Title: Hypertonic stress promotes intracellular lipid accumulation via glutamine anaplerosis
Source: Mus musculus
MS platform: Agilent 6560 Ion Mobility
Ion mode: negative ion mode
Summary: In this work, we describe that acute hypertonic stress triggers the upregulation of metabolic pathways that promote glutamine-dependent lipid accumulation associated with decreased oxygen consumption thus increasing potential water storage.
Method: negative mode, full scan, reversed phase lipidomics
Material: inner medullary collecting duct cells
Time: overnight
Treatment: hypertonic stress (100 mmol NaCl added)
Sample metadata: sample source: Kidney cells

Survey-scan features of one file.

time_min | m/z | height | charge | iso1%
18.17 | 1111.074 | 9.1e3 | - | -
18.17 | 1135.075 | 8.5e3 | - | -
18.17 | 1163.076 | 8.2e3 | - | -
18.19 | 1449.976 | 2.0e4 | 1 | 93
18.19 | 627.032 | 1.5e4 | - | -
18.19 | 783.046 | 1.3e4 | - | -
18.19 | 1475.992 | 8.6e3 | - | -
18.19 | 1169.079 | 7.9e3 | - | -
18.20 | 483.019 | 1.7e4 | - | -
18.20 | 727.039 | 1.5e4 | - | -
18.20 | 1044.934 | 1.2e4 | - | -
18.20 | 911.057 | 1.2e4 | - | -
18.20 | 895.055 | 1.2e4 | - | -
18.20 | 1457.032 | 1.1e4 | - | -
18.20 | 243.004 | 9.5e3 | - | -
18.20 | 1481.041 | 8.7e3 | - | -
18.20 | 207.005 | 8.3e3 | - | -
18.20 | 1344.913 | 7.7e3 | - | -
18.22 | 247.000 | 1.6e4 | - | -
18.22 | 254.987 | 1.6e4 | - | -
18.22 | 543.027 | 1.5e4 | - | -
18.22 | 541.026 | 1.5e4 | - | -
18.22 | 714.009 | 1.4e4 | - | -
18.22 | 713.494 | 1.4e4 | - | -
18.22 | 263.002 | 1.3e4 | - | -
18.22 | 255.003 | 1.3e4 | - | -
18.22 | 903.056 | 1.3e4 | - | -
18.22 | 305.020 | 1.2e4 | - | -
18.22 | 993.063 | 1.0e4 | - | -
18.22 | 1087.070 | 1.0e4 | - | -
18.22 | 1105.071 | 9.9e3 | - | -
18.22 | 1113.075 | 9.3e3 | - | -
18.22 | 1153.078 | 8.4e3 | - | -
18.22 | 1179.078 | 8.0e3 | - | -
18.24 | 639.035 | 1.5e4 | - | -
18.24 | 474.285 | 1.5e4 | - | -
18.24 | 853.052 | 1.4e4 | - | -
18.24 | 603.031 | 1.4e4 | - | -
18.24 | 847.051 | 1.3e4 | - | -
18.24 | 266.999 | 1.2e4 | - | -
18.24 | 967.061 | 1.1e4 | - | -
18.24 | 1003.063 | 1.0e4 | - | -
18.24 | 1165.077 | 8.2e3 | - | -
18.25 | 595.027 | 1.5e4 | - | -
18.25 | 283.000 | 1.3e4 | - | -
18.25 | 1423.960 | 1.0e4 | 1 | 104
18.25 | 1117.072 | 9.6e3 | - | -
18.27 | 369.005 | 1.9e4 | - | -
18.27 | 377.009 | 1.5e4 | - | -
18.27 | 721.042 | 1.5e4 | - | -
18.27 | 235.000 | 1.0e4 | - | -
18.27 | 1480.029 | 9.4e3 | - | -
18.27 | 1203.082 | 7.8e3 | - | -
18.29 | 218.997 | 1.2e4 | - | -
18.29 | 997.063 | 1.1e4 | - | -
18.29 | 1155.079 | 8.9e3 | - | -
18.29 | 1213.084 | 8.2e3 | - | -
18.29 | 170.988 | 7.9e3 | - | -
18.30 | 242.990 | 1.7e4 | - | -
18.30 | 643.034 | 1.6e4 | - | -
18.30 | 701.038 | 1.5e4 | - | -
18.30 | 1049.067 | 1.0e4 | - | -
18.30 | 215.128 | 8.5e3 | - | -
18.30 | 1167.080 | 8.3e3 | - | -
18.30 | 1195.081 | 7.7e3 | - | -
18.32 | 685.039 | 1.4e4 | - | -
18.32 | 1194.923 | 1.1e4 | - | -
18.32 | 1051.067 | 9.4e3 | - | -
18.32 | 717.746 | 8.8e3 | - | -
18.32 | 1189.080 | 8.1e3 | - | -
18.32 | 205.007 | 7.8e3 | - | -
18.33 | 777.045 | 1.3e4 | - | -
18.33 | 945.058 | 1.1e4 | - | -
18.33 | 989.062 | 1.1e4 | - | -
18.35 | 641.034 | 1.5e4 | - | -
18.35 | 817.050 | 1.3e4 | - | -
18.35 | 219.004 | 9.5e3 | - | -
18.35 | 666.509 | 8.0e3 | - | -
18.37 | 265.009 | 1.1e4 | - | -
18.37 | 232.985 | 8.5e3 | - | -
18.37 | 127.040 | 7.7e3 | - | -
18.38 | 459.017 | 1.4e4 | - | -
18.38 | 851.051 | 1.4e4 | - | -
18.38 | 305.005 | 1.3e4 | - | -
18.38 | 797.043 | 1.2e4 | - | -
18.38 | 207.005 | 8.4e3 | - | -
18.38 | 257.175 | 8.3e3 | - | -
18.40 | 583.029 | 1.6e4 | - | -
18.40 | 1375.962 | 1.4e4 | - | -
18.40 | 271.003 | 1.1e4 | - | -
18.40 | 260.997 | 1.0e4 | - | -
18.42 | 581.025 | 1.6e4 | - | -
18.42 | 336.999 | 1.4e4 | - | -
18.42 | 337.028 | 1.2e4 | - | -
18.42 | 212.996 | 1.0e4 | - | -
18.43 | 345.005 | 1.6e4 | - | -
18.43 | 389.012 | 1.4e4 | - | -
18.43 | 245.000 | 1.3e4 | - | -
18.43 | 879.054 | 1.2e4 | - | -
18.45 | 557.027 | 1.4e4 | - | -
18.45 | 252.991 | 1.1e4 | - | -
18.45 | 1376.967 | 1.0e4 | - | -
18.47 | 333.009 | 1.6e4 | - | -
18.47 | 567.026 | 1.5e4 | - | -
18.47 | 637.033 | 1.4e4 | - | -
18.47 | 669.036 | 1.4e4 | - | -
18.47 | 305.020 | 1.2e4 | - | -
18.47 | 1019.064 | 1.0e4 | - | -
18.48 | 975.062 | 1.1e4 | - | -
18.48 | 927.948 | 9.8e3 | 1 | 83
18.48 | 1067.069 | 9.7e3 | - | -
18.50 | 889.055 | 1.2e4 | - | -
18.50 | 222.999 | 1.1e4 | - | -
18.50 | 311.004 | 1.1e4 | - | -
18.52 | 609.031 | 1.5e4 | - | -
18.52 | 737.042 | 1.4e4 | - | -
18.52 | 801.048 | 1.4e4 | - | -
18.52 | 233.004 | 9.3e3 | - | -
18.53 | 387.015 | 1.7e4 | - | -
18.53 | 264.991 | 1.4e4 | - | -
18.53 | 347.007 | 1.3e4 | - | -
18.53 | 186.999 | 1.2e4 | - | -
18.53 | 266.988 | 1.2e4 | - | -
18.53 | 983.062 | 1.1e4 | - | -
18.55 | 507.022 | 1.5e4 | - | -
18.55 | 837.050 | 1.3e4 | - | -
18.55 | 877.054 | 1.2e4 | - | -
18.55 | 901.055 | 1.2e4 | - | -
18.55 | 931.058 | 1.2e4 | - | -
18.57 | 337.006 | 1.4e4 | - | -
18.57 | 899.056 | 1.2e4 | - | -
18.57 | 995.063 | 1.1e4 | - | -
18.58 | 305.008 | 1.4e4 | - | -
18.58 | 1442.012 | 1.1e4 | 1 | 87
18.60 | 272.996 | 1.2e4 | - | -
18.60 | 229.007 | 1.1e4 | - | -
18.60 | 270.997 | 1.0e4 | - | -
18.60 | 283.017 | 1.0e4 | - | -
18.60 | 201.113 | 8.7e3 | - | -
18.62 | 671.038 | 1.4e4 | - | -
18.62 | 785.047 | 1.4e4 | - | -
18.62 | 409.010 | 1.3e4 | - | -
18.62 | 228.991 | 1.2e4 | - | -
18.62 | 205.007 | 8.5e3 | - | -
18.63 | 729.041 | 1.4e4 | - | -
18.63 | 617.031 | 1.4e4 | - | -
18.63 | 267.005 | 1.1e4 | - | -
18.63 | 199.000 | 1.1e4 | - | -
18.65 | 441.012 | 1.6e4 | - | -
18.65 | 449.016 | 1.6e4 | - | -
18.65 | 673.037 | 1.5e4 | - | -
18.65 | 409.013 | 1.3e4 | - | -
18.65 | 260.997 | 1.1e4 | - | -
18.65 | 1037.067 | 9.5e3 | - | -
18.65 | 271.018 | 8.7e3 | - | -
18.67 | 286.999 | 2.0e4 | - | -
18.67 | 519.023 | 1.8e4 | - | -
18.67 | 254.992 | 1.7e4 | - | -
18.67 | 337.000 | 1.6e4 | - | -
18.68 | 431.013 | 1.6e4 | - | -
18.68 | 264.995 | 1.5e4 | - | -
18.68 | 253.008 | 8.8e3 | - | -
18.68 | 1151.076 | 8.0e3 | - | -
18.68 | 1199.085 | 8.0e3 | - | -
18.70 | 515.021 | 1.8e4 | - | -
18.70 | 236.997 | 1.7e4 | - | -
18.70 | 304.997 | 1.4e4 | - | -
18.70 | 929.058 | 1.2e4 | - | -
18.70 | 305.020 | 1.1e4 | - | -
18.70 | 991.063 | 1.0e4 | - | -
18.70 | 1035.066 | 1.0e4 | - | -
18.70 | 1201.084 | 7.7e3 | - | -
18.72 | 389.010 | 1.6e4 | - | -
18.72 | 218.988 | 1.2e4 | - | -
18.72 | 941.060 | 1.1e4 | - | -
18.72 | 1075.067 | 9.4e3 | - | -
18.72 | 1079.070 | 9.3e3 | - | -
18.72 | 166.994 | 8.9e3 | - | -
18.73 | 509.023 | 1.5e4 | - | -
18.73 | 665.036 | 1.4e4 | - | -
18.73 | 251.003 | 1.1e4 | - | -
18.73 | 1057.068 | 1.0e4 | - | -
18.75 | 269.001 | 1.9e4 | - | -
18.75 | 537.022 | 1.7e4 | - | -
18.75 | 244.985 | 1.5e4 | - | -
18.75 | 681.035 | 1.4e4 | - | -
18.75 | 897.056 | 1.2e4 | - | -
18.77 | 355.013 | 2.1e4 | - | -
18.77 | 579.028 | 1.8e4 | - | -
18.77 | 765.045 | 1.4e4 | - | -
18.77 | 723.040 | 1.4e4 | - | -
18.77 | 933.058 | 1.2e4 | - | -
18.77 | 252.991 | 1.2e4 | - | -
18.77 | 1109.073 | 9.0e3 | - | -
18.78 | 295.001 | 1.4e4 | - | -
18.78 | 317.160 | 9.4e3 | - | -
18.78 | 257.175 | 7.9e3 | - | -
18.80 | 971.059 | 1.1e4 | - | -
18.80 | 1459.049 | 8.5e3 | - | -
18.80 | 207.001 | 8.3e3 | - | -
